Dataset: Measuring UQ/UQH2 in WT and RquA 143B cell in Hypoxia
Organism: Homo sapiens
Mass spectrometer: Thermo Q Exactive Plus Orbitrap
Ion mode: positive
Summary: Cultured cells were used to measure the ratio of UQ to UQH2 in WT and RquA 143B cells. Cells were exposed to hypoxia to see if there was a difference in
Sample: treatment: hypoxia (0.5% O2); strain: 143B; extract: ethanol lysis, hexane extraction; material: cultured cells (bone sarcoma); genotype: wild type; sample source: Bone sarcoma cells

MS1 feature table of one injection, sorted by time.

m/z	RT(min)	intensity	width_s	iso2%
642.239	0.77	4.1e4	1	-
842.610	0.78	6.9e4	1	-
789.078	0.78	6.2e4	4	-
894.537	0.78	6.0e4	3	-
870.535	0.78	4.2e4	1	-
782.079	0.78	4.1e4	3	-
771.071	0.78	3.7e4	2	-
762.057	0.78	5.8e4	2	-
798.645	0.78	1.6e5	1	-
808.078	0.78	3.7e4	7	-
840.538	0.78	1.0e5	3	-
857.590	0.78	6.9e4	2	-
928.483	0.78	7.7e4	4	-
912.526	0.78	6.1e4	2	-
867.532	0.78	5.8e4	2	-
889.545	0.78	4.5e4	1	-
862.628	0.79	5.3e4	1	-
942.508	0.79	3.6e4	1	-
866.517	0.79	1.0e5	1	-
868.537	0.79	5.5e4	4	-
925.516	0.79	4.8e4	3	-
849.544	0.79	4.2e4	3	-
801.063	0.79	4.0e4	2	-
810.087	0.79	3.6e4	1	-
848.521	0.79	9.3e4	4	-
803.536	0.79	5.1e4	1	-
829.556	0.79	4.9e4	2	-
872.546	0.79	4.8e4	6	-
864.652	0.79	4.6e4	1	-
926.521	0.79	4.5e4	2	-
845.546	0.79	4.3e4	2	-
920.546	0.79	4.1e4	1	-
934.524	0.80	6.4e4	4	-
876.544	0.80	8.0e4	4	-
825.677	0.80	4.2e4	1	-
788.055	0.80	8.0e4	2	-
781.058	0.81	4.9e4	2	-
874.550	0.81	4.1e4	3	-
886.513	0.81	7.7e4	2	-
889.556	0.81	4.9e4	1	-
759.062	0.81	4.5e4	5	-
901.515	0.81	3.8e4	4	-
840.673	0.81	8.4e4	2	-
972.648	0.81	5.9e4	2	-
833.593	0.81	4.8e4	1	-
863.535	0.81	4.7e4	4	-
739.546	0.81	1.6e5	10	-
818.587	0.81	1.4e5	1	-
845.546	0.81	4.8e4	1	-
803.650	0.81	4.5e4	1	-
700.520	0.82	6.7e4	11	-
776.052	0.82	4.6e4	2	-
694.567	0.82	1.6e5	29	-
928.632	0.82	1.5e5	2	24
835.616	0.82	1.4e5	22	-
651.533	0.82	1.0e5	9	-
892.512	0.82	4.4e4	2	-
784.049	0.82	3.9e4	2	-
844.531	0.82	1.2e5	22	-
734.353	0.82	6.4e4	4	-
825.659	0.82	6.3e4	1	-
862.639	0.82	6.0e4	9	-
839.650	0.82	6.0e4	1	-
848.513	0.82	5.9e4	2	-
918.526	0.82	4.6e4	2	-
701.409	0.82	6.9e4	1	-
604.528	0.83	6.0e4	1	-
824.652	0.83	1.0e5	2	-
801.054	0.83	5.8e4	3	-
864.670	0.83	6.5e4	2	-
815.079	0.83	3.7e4	2	-
805.543	0.83	4.6e4	1	-
878.539	0.83	4.2e4	2	-
648.461	0.83	3.8e4	2	-
761.363	0.84	7.9e4	3	-
795.061	0.84	4.8e4	3	-
849.657	0.84	3.6e4	2	-
781.050	0.84	7.2e4	3	-
768.044	0.84	5.1e4	2	-
760.216	0.84	6.8e4	4	-
941.490	0.84	5.1e4	9	-
905.604	0.84	1.0e5	18	-
889.540	0.84	7.7e4	4	-
789.052	0.84	5.7e4	7	-
847.511	0.84	4.9e4	3	-
777.569	0.84	1.5e5	1	-
760.808	0.84	1.4e5	2	-
845.522	0.84	9.3e4	5	-
862.491	0.84	7.9e4	2	-
839.654	0.84	6.1e4	1	-
805.552	0.84	6.0e4	23	-
734.842	0.84	5.9e4	4	-
880.580	0.84	4.7e4	2	-
892.490	0.84	4.4e4	4	-
827.691	0.84	3.7e4	3	-
708.548	0.85	6.8e4	5	-
775.021	0.85	6.6e4	6	-
868.493	0.85	4.4e4	2	-
691.544	0.85	4.3e4	6	-
803.530	0.85	4.2e4	2	-
846.513	0.85	9.4e4	12	-
839.646	0.85	7.1e4	3	-
880.602	0.85	6.1e4	1	-
864.640	0.85	5.6e4	1	-
834.479	0.85	5.3e4	1	-
734.788	0.85	4.2e4	2	-
898.557	0.85	4.1e4	3	-
802.648	0.85	9.2e4	1	-
825.648	0.85	6.0e4	1	-
863.505	0.85	5.2e4	1	-
910.533	0.85	5.1e4	1	-
775.039	0.85	4.5e4	2	-
802.065	0.86	7.4e4	20	-
629.540	0.86	6.6e4	6	-
857.581	0.86	6.0e4	10	-
652.540	0.86	5.9e4	8	-
847.526	0.86	4.6e4	3	-
604.539	0.86	4.2e4	2	-
611.599	0.86	3.6e4	1	-
807.591	0.87	9.9e4	1	-
850.492	0.87	6.1e4	2	-
792.034	0.87	4.2e4	1	-
910.527	0.87	3.9e4	1	-
815.079	0.87	3.7e4	1	-
773.491	0.87	1.4e5	1	-
794.064	0.87	5.6e4	7	-
892.505	0.87	3.6e4	3	-
834.480	0.87	5.1e4	1	-
855.555	0.87	5.2e4	4	-
801.655	0.88	9.3e4	3	-
741.554	0.88	6.3e4	1	-
773.065	0.88	4.9e4	7	-
876.541	0.88	4.6e4	4	-
761.483	0.88	1.6e5	1	-
825.673	0.88	8.0e4	3	-
864.671	0.88	6.5e4	2	-
848.677	0.88	6.2e4	1	-
872.555	0.88	4.8e4	1	-
878.520	0.88	4.8e4	1	-
874.542	0.88	4.4e4	2	-
910.539	0.88	3.8e4	3	-
868.501	0.88	4.9e4	2	-
774.056	0.88	4.3e4	5	-
854.550	0.88	7.1e4	2	-
862.519	0.88	6.8e4	2	-
849.663	0.88	4.2e4	5	-
906.595	0.88	4.0e4	1	-
791.631	0.89	1.3e5	28	-
776.046	0.89	3.6e4	2	-
792.048	0.89	4.3e4	1	-
848.508	0.89	3.7e4	2	-
741.559	0.90	7.4e4	6	-
604.538	0.90	5.5e4	26	-
760.052	0.90	5.3e4	11	-
906.606	0.90	4.1e4	1	-
636.496	0.90	1.5e5	23	-
760.217	0.90	7.5e4	3	-
880.605	0.90	7.0e4	2	-
888.543	0.90	1.1e5	5	-
845.533	0.90	6.3e4	2	-
734.354	0.90	6.0e4	3	-
629.544	0.90	5.7e4	1	-
803.644	0.90	4.7e4	4	-
786.485	0.90	4.5e4	2	-
782.055	0.90	4.2e4	2	-
772.071	0.90	4.2e4	2	-
851.497	0.90	4.0e4	2	-
792.039	0.90	3.8e4	1	-
827.700	0.90	4.2e4	7	-
853.499	0.91	3.8e4	1	-
786.305	0.91	3.8e4	1	-
787.068	0.91	3.6e4	2	-
713.442	0.91	7.4e4	2	-
808.067	0.91	3.6e4	2	-
880.586	0.91	5.7e4	1	-
711.498	0.91	6.2e4	2	-
761.040	0.91	5.7e4	45	-
872.543	0.91	4.5e4	2	-
759.057	0.91	3.9e4	6	-
695.566	0.91	3.8e4	9	-
850.493	0.92	8.4e4	8	-
729.414	0.92	8.2e4	1	-
601.521	0.92	6.9e4	1	-
880.603	0.92	5.8e4	1	-
941.482	0.92	4.0e4	3	-
862.492	0.92	9.3e4	1	-
765.582	0.92	9.2e4	1	-
717.564	0.92	7.4e4	2	-
629.533	0.92	7.3e4	0	-
637.500	0.92	6.4e4	25	-
734.841	0.92	6.3e4	6	-
863.520	0.92	4.5e4	4	-
847.514	0.92	4.3e4	2	-
874.523	0.92	4.3e4	1	-
788.047	0.93	1.1e5	19	-
667.471	0.93	6.8e4	2	-
834.479	0.93	5.9e4	2	-
833.579	0.93	4.1e4	2	-
878.521	0.93	4.0e4	3	-
802.657	0.93	8.9e4	5	-
734.786	0.93	4.8e4	3	-
685.397	0.93	4.7e4	2	-
701.409	0.93	1.3e5	1	-
669.420	0.93	1.0e5	2	-
729.416	0.93	8.5e4	0	-
648.453	0.93	8.5e4	1	-
647.448	0.93	1.1e5	2	-
862.490	0.93	7.2e4	4	-
866.664	0.93	4.1e4	9	-
762.038	0.93	4.2e4	11	-
782.056	0.93	4.1e4	3	-
774.050	0.93	3.9e4	4	-
728.546	0.94	8.0e4	8	-
680.502	0.94	6.4e4	5	-
772.070	0.94	5.3e4	1	-
851.503	0.94	3.9e4	1	-
840.644	0.94	8.4e4	2	-
765.596	0.94	7.4e4	1	-
850.661	0.94	4.5e4	5	-
928.494	0.94	4.2e4	5	-
760.357	0.94	1.3e5	1	-
722.469	0.94	1.2e5	2	-
792.032	0.94	4.7e4	3	-
822.486	0.94	3.9e4	1	-
868.490	0.94	5.3e4	3	-
874.542	0.94	4.0e4	3	-
775.021	0.94	8.1e4	3	-
839.650	0.94	8.0e4	7	-
848.650	0.94	7.0e4	10	-
801.055	0.94	6.4e4	15	-
845.528	0.94	6.2e4	2	-
805.558	0.94	5.5e4	1	-
886.515	0.95	9.3e4	18	-
825.655	0.95	6.8e4	2	-
767.050	0.95	6.5e4	7	-
864.644	0.95	5.6e4	5	-
827.691	0.95	4.3e4	4	-
803.637	0.95	4.3e4	1	-
852.494	0.95	6.3e4	4	-
872.549	0.95	4.5e4	3	-
761.211	0.95	4.1e4	1	-
780.054	0.95	7.7e4	37	-
834.479	0.95	6.9e4	1	-
793.057	0.95	5.1e4	12	-
641.366	0.96	5.9e4	2	-
603.413	0.96	9.9e4	2	-
625.393	0.96	9.4e4	2	-
765.585	0.96	6.9e4	1	-
700.525	0.96	5.2e4	1	-
853.494	0.96	3.6e4	1	-
760.217	0.96	7.2e4	1	-
864.671	0.97	5.7e4	1	-
880.592	0.97	4.8e4	1	-
878.533	0.97	4.0e4	1	-
909.547	0.97	3.9e4	3	-
755.559	0.97	5.9e4	2	-
734.786	0.97	4.2e4	1	-
791.532	0.98	9.3e4	5	-
789.037	0.98	4.8e4	1	-
802.647	0.98	1.2e5	4	-
635.422	0.98	5.9e4	3	-
680.491	0.98	7.1e4	1	-
831.566	0.98	6.7e4	1	-
868.487	0.99	6.2e4	2	-
634.413	0.99	1.6e5	3	-
792.026	0.99	5.0e4	2	-
845.544	0.99	4.8e4	1	-
847.524	0.99	4.7e4	1	-
823.639	0.99	1.2e5	1	-
688.520	0.99	8.9e4	4	-
717.573	0.99	7.1e4	6	-
794.062	0.99	5.4e4	3	-
760.055	0.99	5.1e4	11	-
734.301	0.99	7.2e4	75	-
793.058	0.99	5.1e4	1	-
864.648	0.99	4.8e4	1	-
866.665	0.99	4.3e4	11	-
828.675	0.99	3.8e4	1	-
869.496	0.99	3.6e4	1	-
781.051	0.99	7.3e4	8	-
849.660	0.99	4.2e4	1	-
786.299	0.99	4.0e4	1	-
862.518	1.00	6.5e4	3	-
834.479	1.00	5.4e4	1	-
842.715	1.00	5.3e4	1	-
803.644	1.01	5.1e4	4	-
775.037	1.01	4.5e4	3	-
801.649	1.01	1.1e5	1	-
825.671	1.01	8.2e4	6	-
846.514	1.01	6.8e4	9	-
734.354	1.01	6.7e4	6	-
848.649	1.01	6.4e4	1	-
847.529	1.01	4.1e4	2	-
828.667	1.01	4.0e4	3	-
804.559	1.01	5.9e4	2	-
865.650	1.01	3.9e4	6	-
786.303	1.01	3.8e4	1	-
644.495	1.01	9.3e4	3	-
848.675	1.01	6.6e4	4	-
803.640	1.02	4.9e4	3	-
795.069	1.02	3.7e4	1	-
880.586	1.02	3.7e4	1	-
765.585	1.02	8.0e4	1	-
645.500	1.02	3.9e4	2	-
906.595	1.02	3.6e4	1	-
680.497	1.03	7.1e4	3	-
852.499	1.03	6.0e4	7	-
847.519	1.03	3.7e4	1	-
755.551	1.03	6.3e4	8	-
876.542	1.03	5.1e4	6	-
792.036	1.03	5.1e4	3	-
874.553	1.03	4.1e4	1	-
885.543	1.03	3.7e4	8	-
869.497	1.04	3.8e4	2	-
864.669	1.04	6.3e4	4	-
833.589	1.04	5.2e4	6	-
786.298	1.04	4.2e4	1	-
802.650	1.04	1.0e5	3	-
849.655	1.04	4.0e4	1	-
600.467	1.05	1.1e5	3	-
680.496	1.05	7.5e4	15	-
868.487	1.05	6.5e4	1	-
648.461	1.05	4.9e4	1	-
853.496	1.05	4.2e4	4	-
804.545	1.05	6.5e4	2	-
834.480	1.05	5.7e4	2	-
717.571	1.05	6.4e4	6	-
850.493	1.05	5.7e4	1	-
734.843	1.05	5.1e4	1	-
857.584	1.06	7.3e4	23	-
847.525	1.06	3.9e4	4	-
880.601	1.06	4.9e4	1	-
848.649	1.06	7.2e4	2	-
831.570	1.06	6.4e4	5	-
845.531	1.06	5.8e4	5	-
765.586	1.06	7.9e4	1	-
862.516	1.06	7.0e4	2	-
728.549	1.06	6.6e4	6	-
789.052	1.06	4.6e4	1	-
864.652	1.06	4.6e4	2	-
878.533	1.06	3.8e4	2	-
818.719	1.06	3.8e4	8	-
869.498	1.06	3.6e4	2	-
850.666	1.07	4.7e4	8	-
872.546	1.07	3.9e4	6	-
802.647	1.07	1.0e5	1	-
804.558	1.08	6.7e4	3	-
793.055	1.08	3.8e4	8	-
850.506	1.08	4.9e4	2	-
839.649	1.08	8.1e4	6	-
708.556	1.09	5.1e4	7	-
827.694	1.09	4.7e4	7	-
906.595	1.09	4.0e4	5	-
928.500	1.09	3.8e4	4	-
802.659	1.09	8.3e4	1	-
794.064	1.09	4.4e4	4	-
864.650	1.09	4.1e4	1	-
849.658	1.10	4.1e4	5	-
734.844	1.10	4.5e4	2	-
604.531	1.10	5.4e4	1	-
761.215	1.10	5.4e4	14	-
625.517	1.10	4.1e4	26	-
829.682	1.10	3.6e4	2	-
839.646	1.11	8.5e4	16	-
862.638	1.11	5.5e4	30	-
768.266	1.11	4.5e4	1	-
880.588	1.11	4.3e4	4	-
782.063	1.11	3.6e4	2	-
862.516	1.11	6.2e4	5	-
847.528	1.12	4.0e4	2	-
858.598	1.12	4.0e4	2	-
872.544	1.12	3.8e4	1	-
741.554	1.12	7.5e4	14	-
765.593	1.12	8.0e4	2	-
789.050	1.12	4.7e4	2	-
850.497	1.12	5.2e4	1	-
868.474	1.12	6.5e4	9	-
888.528	1.13	7.4e4	1	-
760.957	1.13	5.2e4	1	-
734.844	1.13	4.0e4	1	-
828.676	1.13	3.8e4	6	-
702.538	1.13	9.2e4	3	-
786.483	1.13	7.4e4	13	-
865.653	1.13	4.5e4	2	-
773.064	1.13	4.2e4	12	-
772.063	1.13	4.2e4	1	-
905.592	1.13	6.4e4	14	-
822.481	1.13	5.1e4	2	-
818.597	1.13	1.5e5	70	-
734.354	1.13	5.8e4	2	-
803.652	1.13	5.1e4	5	-
755.549	1.13	5.9e4	5	-
869.493	1.14	3.7e4	6	-
768.045	1.14	4.1e4	1	-
723.602	1.14	8.7e4	85	-
848.651	1.14	6.7e4	2	-
864.668	1.14	6.5e4	7	-
793.052	1.14	4.3e4	2	-
765.573	1.14	9.0e4	2	-
725.527	1.14	5.9e4	1	-
